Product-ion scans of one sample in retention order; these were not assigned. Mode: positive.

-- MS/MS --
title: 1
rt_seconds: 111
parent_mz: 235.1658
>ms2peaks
mz 131.176, height 100
mz 135.141, height 82
mz 157.140, height 70
mz 159.051, height 355
mz 161.137, height 81
mz 163.054, height 105
mz 165.145, height 129
mz 173.040, height 272
mz 175.117, height 101
mz 176.167, height 125
mz 184.918, height 67
mz 189.095, height 999
mz 189.913, height 135
mz 191.093, height 572
mz 192.024, height 83
mz 193.013, height 115
mz 203.200, height 78
mz 205.020, height 175
mz 206.980, height 115
mz 215.111, height 154
mz 217.035, height 633
mz 220.140, height 105

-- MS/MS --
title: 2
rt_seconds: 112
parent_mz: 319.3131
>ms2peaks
mz 211.062, height 424
mz 212.092, height 78
mz 219.029, height 249
mz 230.953, height 45
mz 241.100, height 82
mz 246.998, height 49
mz 265.038, height 158
mz 283.101, height 236
mz 290.151, height 104
mz 299.236, height 156
mz 300.166, height 96
mz 301.060, height 999
mz 302.077, height 211

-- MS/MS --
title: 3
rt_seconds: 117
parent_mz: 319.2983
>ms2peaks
mz 211.057, height 448
mz 219.019, height 133
mz 241.014, height 53
mz 265.058, height 129
mz 283.089, height 252
mz 284.193, height 60
mz 290.074, height 71
mz 299.059, height 88
mz 299.301, height 46
mz 300.087, height 43
mz 301.085, height 999
mz 302.054, height 135

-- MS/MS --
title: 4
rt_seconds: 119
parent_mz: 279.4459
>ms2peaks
mz 129.866, height 165
mz 135.112, height 184
mz 136.157, height 175
mz 138.041, height 286
mz 149.087, height 295
mz 151.081, height 161
mz 163.055, height 200
mz 180.006, height 660
mz 182.068, height 193
mz 185.197, height 148
mz 207.017, height 239
mz 208.069, height 699
mz 219.135, height 999
mz 220.132, height 288
mz 234.897, height 186
mz 249.022, height 176
mz 250.048, height 180
mz 251.731, height 204
mz 253.982, height 190
mz 260.103, height 372
mz 261.086, height 616
mz 277.182, height 152

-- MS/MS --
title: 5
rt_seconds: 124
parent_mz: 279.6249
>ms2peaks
mz 135.168, height 158
mz 149.032, height 204
mz 158.009, height 192
mz 161.061, height 320
mz 169.125, height 161
mz 173.107, height 256
mz 179.974, height 999
mz 181.040, height 261
mz 182.104, height 252
mz 187.151, height 166
mz 191.108, height 192
mz 208.087, height 445
mz 218.993, height 840
mz 220.026, height 606
mz 231.974, height 234
mz 233.035, height 184
mz 238.269, height 185
mz 252.189, height 328
mz 252.842, height 286
mz 260.064, height 218
mz 261.084, height 904
mz 262.030, height 267

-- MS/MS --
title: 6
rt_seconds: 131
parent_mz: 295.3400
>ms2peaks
mz 109.115, height 126
mz 111.053, height 165
mz 161.099, height 674
mz 177.047, height 161
mz 201.173, height 132
mz 215.039, height 127
mz 217.067, height 218
mz 219.031, height 180
mz 220.022, height 239
mz 222.101, height 128
mz 225.022, height 148
mz 235.272, height 165
mz 236.008, height 296
mz 252.826, height 191
mz 259.044, height 167
mz 265.140, height 242
mz 270.984, height 138
mz 271.810, height 129
mz 275.069, height 155
mz 276.202, height 161
mz 277.047, height 999
mz 278.152, height 156

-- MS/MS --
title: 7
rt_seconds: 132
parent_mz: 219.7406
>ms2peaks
mz 112.986, height 460
mz 121.126, height 412
mz 145.959, height 999
mz 183.085, height 989
mz 191.038, height 543
mz 203.991, height 491
mz 215.897, height 416
mz 217.992, height 397

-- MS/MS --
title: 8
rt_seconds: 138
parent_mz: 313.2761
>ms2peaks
mz 123.134, height 440
mz 137.142, height 364
mz 149.143, height 401
mz 218.991, height 468
mz 219.167, height 313
mz 221.283, height 257
mz 231.120, height 332
mz 236.035, height 253
mz 237.271, height 363
mz 240.980, height 222
mz 252.097, height 310
mz 252.998, height 392
mz 255.082, height 338
mz 257.000, height 302
mz 284.870, height 243
mz 285.180, height 260
mz 293.144, height 724
mz 293.938, height 699
mz 294.122, height 216
mz 295.072, height 999
mz 295.960, height 327
mz 310.789, height 270

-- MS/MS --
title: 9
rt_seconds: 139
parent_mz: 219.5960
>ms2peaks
mz 134.990, height 214
mz 145.148, height 248
mz 177.887, height 296
mz 182.959, height 245
mz 190.075, height 435
mz 191.066, height 999
mz 200.798, height 458
mz 201.054, height 408
mz 203.020, height 263

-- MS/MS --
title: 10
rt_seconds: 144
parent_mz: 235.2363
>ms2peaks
mz 131.148, height 135
mz 147.059, height 195
mz 157.099, height 180
mz 159.095, height 391
mz 163.133, height 199
mz 165.116, height 224
mz 173.139, height 260
mz 174.131, height 161
mz 175.049, height 247
mz 176.048, height 251
mz 176.885, height 150
mz 177.224, height 148
mz 189.049, height 999
mz 189.177, height 212
mz 189.918, height 121
mz 191.089, height 962
mz 192.070, height 240
mz 204.998, height 163
mz 207.027, height 244
mz 215.037, height 347
mz 217.048, height 822
mz 219.992, height 140

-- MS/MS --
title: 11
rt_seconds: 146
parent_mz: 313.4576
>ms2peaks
mz 123.084, height 663
mz 151.117, height 638
mz 161.053, height 336
mz 201.111, height 371
mz 211.005, height 669
mz 214.160, height 522
mz 219.021, height 565
mz 220.971, height 379
mz 226.066, height 429
mz 238.178, height 327
mz 254.980, height 297
mz 255.967, height 322
mz 257.236, height 999
mz 258.250, height 451
mz 266.196, height 384
mz 267.075, height 941
mz 268.958, height 378
mz 292.966, height 380
mz 294.065, height 539
mz 295.110, height 866
mz 296.046, height 595
mz 296.998, height 564

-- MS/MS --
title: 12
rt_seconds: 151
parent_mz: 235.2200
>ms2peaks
mz 121.104, height 73
mz 151.061, height 110
mz 157.052, height 96
mz 159.098, height 248
mz 161.050, height 172
mz 163.109, height 252
mz 165.056, height 85
mz 173.079, height 390
mz 175.096, height 241
mz 176.134, height 77
mz 187.166, height 92
mz 189.083, height 999
mz 189.894, height 73
mz 191.104, height 835
mz 191.808, height 90
mz 193.130, height 341
mz 207.065, height 211
mz 215.070, height 134
mz 216.022, height 131
mz 217.045, height 810
mz 219.045, height 79
mz 219.998, height 95

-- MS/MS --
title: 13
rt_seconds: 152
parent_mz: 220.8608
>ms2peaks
mz 111.133, height 554
mz 121.109, height 240
mz 122.117, height 324
mz 131.907, height 366
mz 135.022, height 228
mz 136.897, height 276
mz 147.007, height 224
mz 160.110, height 235
mz 173.171, height 298
mz 190.961, height 999
mz 192.230, height 351
mz 193.158, height 362
mz 201.022, height 766
mz 201.172, height 223
mz 202.050, height 232
mz 209.166, height 369
mz 219.034, height 591

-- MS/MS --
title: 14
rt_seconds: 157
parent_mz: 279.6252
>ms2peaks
mz 135.085, height 172
mz 147.131, height 166
mz 149.005, height 382
mz 153.038, height 193
mz 169.034, height 145
mz 176.993, height 204
mz 180.041, height 999
mz 207.984, height 258
mz 209.022, height 273
mz 218.056, height 252
mz 219.000, height 900
mz 219.947, height 171
mz 220.131, height 270
mz 233.023, height 145
mz 234.012, height 149
mz 243.169, height 300
mz 250.937, height 157
mz 259.840, height 163
mz 260.117, height 296
mz 261.154, height 414
mz 262.162, height 159
mz 265.143, height 149

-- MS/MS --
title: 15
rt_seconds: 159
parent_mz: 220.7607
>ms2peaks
mz 146.866, height 220
mz 161.084, height 942
mz 163.154, height 225
mz 176.891, height 242
mz 189.980, height 236
mz 191.027, height 676
mz 192.205, height 183
mz 202.103, height 999
mz 203.090, height 402
mz 206.954, height 343
mz 208.783, height 192

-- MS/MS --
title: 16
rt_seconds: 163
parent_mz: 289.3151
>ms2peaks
mz 171.044, height 61
mz 211.055, height 614
mz 224.990, height 47
mz 235.047, height 73
mz 241.024, height 166
mz 243.108, height 66
mz 251.136, height 56
mz 253.033, height 108
mz 261.136, height 56
mz 269.021, height 71
mz 270.022, height 86
mz 271.065, height 999
mz 272.105, height 49

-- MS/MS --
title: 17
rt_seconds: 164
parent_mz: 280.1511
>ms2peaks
mz 123.137, height 122
mz 135.088, height 255
mz 145.174, height 165
mz 147.132, height 553
mz 148.048, height 117
mz 153.098, height 155
mz 176.075, height 117
mz 180.048, height 628
mz 182.034, height 212
mz 208.025, height 124
mz 208.201, height 189
mz 209.035, height 135
mz 219.040, height 999
mz 220.062, height 590
mz 229.976, height 121
mz 231.024, height 140
mz 243.097, height 337
mz 251.071, height 133
mz 260.081, height 317
mz 261.045, height 262
mz 262.121, height 505
mz 262.971, height 200

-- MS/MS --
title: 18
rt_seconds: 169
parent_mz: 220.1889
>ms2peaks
mz 107.022, height 77
mz 121.106, height 82
mz 122.052, height 70
mz 133.087, height 48
mz 135.052, height 67
mz 161.090, height 816
mz 163.115, height 57
mz 177.017, height 92
mz 178.104, height 58
mz 188.875, height 121
mz 189.182, height 63
mz 191.057, height 72
mz 192.043, height 115
mz 193.053, height 48
mz 196.116, height 51
mz 201.081, height 141
mz 202.154, height 999
mz 202.989, height 217
mz 207.907, height 69
mz 208.904, height 50
mz 218.180, height 79

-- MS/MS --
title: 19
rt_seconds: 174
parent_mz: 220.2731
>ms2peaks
mz 122.076, height 158
mz 157.084, height 186
mz 159.156, height 182
mz 161.082, height 709
mz 189.002, height 384
mz 191.090, height 448
mz 191.935, height 249
mz 200.834, height 212
mz 201.087, height 191
mz 202.101, height 999
mz 202.821, height 180
mz 211.209, height 216

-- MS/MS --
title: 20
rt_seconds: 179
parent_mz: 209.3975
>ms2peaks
mz 122.115, height 112
mz 123.116, height 168
mz 133.080, height 170
mz 134.985, height 142
mz 149.050, height 520
mz 151.103, height 169
mz 162.961, height 282
mz 165.161, height 225
mz 180.996, height 199
mz 189.019, height 359
mz 191.023, height 999
mz 191.139, height 148
mz 191.815, height 135
mz 199.991, height 115

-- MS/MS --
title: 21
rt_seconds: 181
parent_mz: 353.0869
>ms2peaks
mz 219.019, height 193
mz 220.105, height 597
mz 221.111, height 59
mz 254.111, height 61
mz 307.109, height 999
mz 308.218, height 43
mz 332.887, height 47
mz 333.136, height 87
mz 334.104, height 177
mz 335.111, height 85

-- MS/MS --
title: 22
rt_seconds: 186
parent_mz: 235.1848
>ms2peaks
mz 131.087, height 188
mz 135.054, height 165
mz 147.018, height 168
mz 149.133, height 132
mz 151.056, height 204
mz 159.158, height 266
mz 173.125, height 118
mz 174.033, height 135
mz 175.124, height 231
mz 185.040, height 131
mz 189.099, height 999
mz 189.964, height 294
mz 191.102, height 641
mz 193.060, height 377
mz 203.046, height 132
mz 204.934, height 121
mz 206.951, height 178
mz 214.997, height 126
mz 216.145, height 123
mz 217.073, height 673
mz 219.020, height 365
mz 220.002, height 234

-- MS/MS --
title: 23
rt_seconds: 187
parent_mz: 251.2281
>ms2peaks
mz 130.991, height 78
mz 136.028, height 65
mz 139.162, height 66
mz 161.115, height 81
mz 175.898, height 79
mz 176.090, height 87
mz 176.990, height 66
mz 187.021, height 65
mz 188.920, height 94
mz 190.030, height 240
mz 190.984, height 117
mz 191.177, height 98
mz 203.070, height 78
mz 205.984, height 80
mz 207.081, height 134
mz 209.039, height 214
mz 215.131, height 457
mz 221.025, height 264
mz 231.053, height 296
mz 232.074, height 999
mz 233.049, height 569
mz 235.998, height 225

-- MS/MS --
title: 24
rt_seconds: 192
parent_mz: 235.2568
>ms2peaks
mz 113.046, height 110
mz 121.039, height 129
mz 131.113, height 232
mz 135.038, height 102
mz 147.190, height 92
mz 158.053, height 90
mz 159.068, height 557
mz 162.987, height 105
mz 173.126, height 405
mz 175.071, height 296
mz 176.055, height 196
mz 189.068, height 595
mz 189.243, height 107
mz 191.040, height 818
mz 193.086, height 316
mz 193.989, height 174
mz 203.052, height 89
mz 205.043, height 182
mz 207.005, height 209
mz 216.073, height 444
mz 217.038, height 999
mz 218.963, height 156

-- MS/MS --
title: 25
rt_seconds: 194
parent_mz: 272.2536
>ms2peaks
mz 115.090, height 322
mz 123.136, height 948
mz 132.170, height 90
mz 133.002, height 168
mz 140.119, height 999
mz 144.048, height 100
mz 150.011, height 88
mz 154.141, height 60
mz 172.115, height 142
mz 252.005, height 170
mz 252.174, height 43
mz 253.128, height 187
mz 254.169, height 88
mz 255.085, height 210
mz 256.271, height 41

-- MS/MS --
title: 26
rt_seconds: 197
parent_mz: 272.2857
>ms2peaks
mz 115.139, height 272
mz 123.968, height 63
mz 133.021, height 75
mz 140.119, height 999
mz 143.007, height 63
mz 143.971, height 126
mz 144.173, height 85
mz 150.150, height 55
mz 154.066, height 105
mz 168.084, height 62
mz 172.223, height 130
mz 198.116, height 58
mz 215.928, height 78
mz 221.116, height 86
mz 234.054, height 65
mz 243.076, height 61
mz 248.864, height 104
mz 252.216, height 135
mz 253.126, height 272
mz 254.001, height 59
mz 255.083, height 401
mz 261.031, height 65

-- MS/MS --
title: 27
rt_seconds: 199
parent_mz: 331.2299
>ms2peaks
mz 169.017, height 146
mz 219.037, height 70
mz 230.118, height 55
mz 253.136, height 45
mz 285.052, height 50
mz 286.019, height 41
mz 311.104, height 80
mz 312.114, height 87
mz 313.097, height 999
mz 313.351, height 43
mz 314.092, height 192

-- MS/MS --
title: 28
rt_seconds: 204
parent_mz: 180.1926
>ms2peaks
mz 135.053, height 92
mz 136.991, height 119
mz 152.091, height 999
mz 158.931, height 97
mz 159.929, height 150
mz 163.044, height 165
mz 169.085, height 105
mz 176.929, height 105

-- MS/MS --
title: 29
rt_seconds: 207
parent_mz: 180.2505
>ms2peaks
mz 152.160, height 999
mz 153.146, height 151
mz 154.115, height 126
mz 160.020, height 73
mz 163.115, height 88

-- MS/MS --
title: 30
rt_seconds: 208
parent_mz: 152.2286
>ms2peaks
mz 127.896, height 383
mz 130.959, height 999
mz 135.230, height 51

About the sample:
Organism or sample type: Fungi
MS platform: amaZon X
Preparation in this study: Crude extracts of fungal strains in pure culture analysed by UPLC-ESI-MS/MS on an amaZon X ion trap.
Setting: root endosphere isolate
Method: UPLC-ESI-MS/MS, amaZon X
Material: crude extract of pure fungal culture
Title: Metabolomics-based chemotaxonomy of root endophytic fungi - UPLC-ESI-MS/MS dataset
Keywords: Endophytes, Fungi
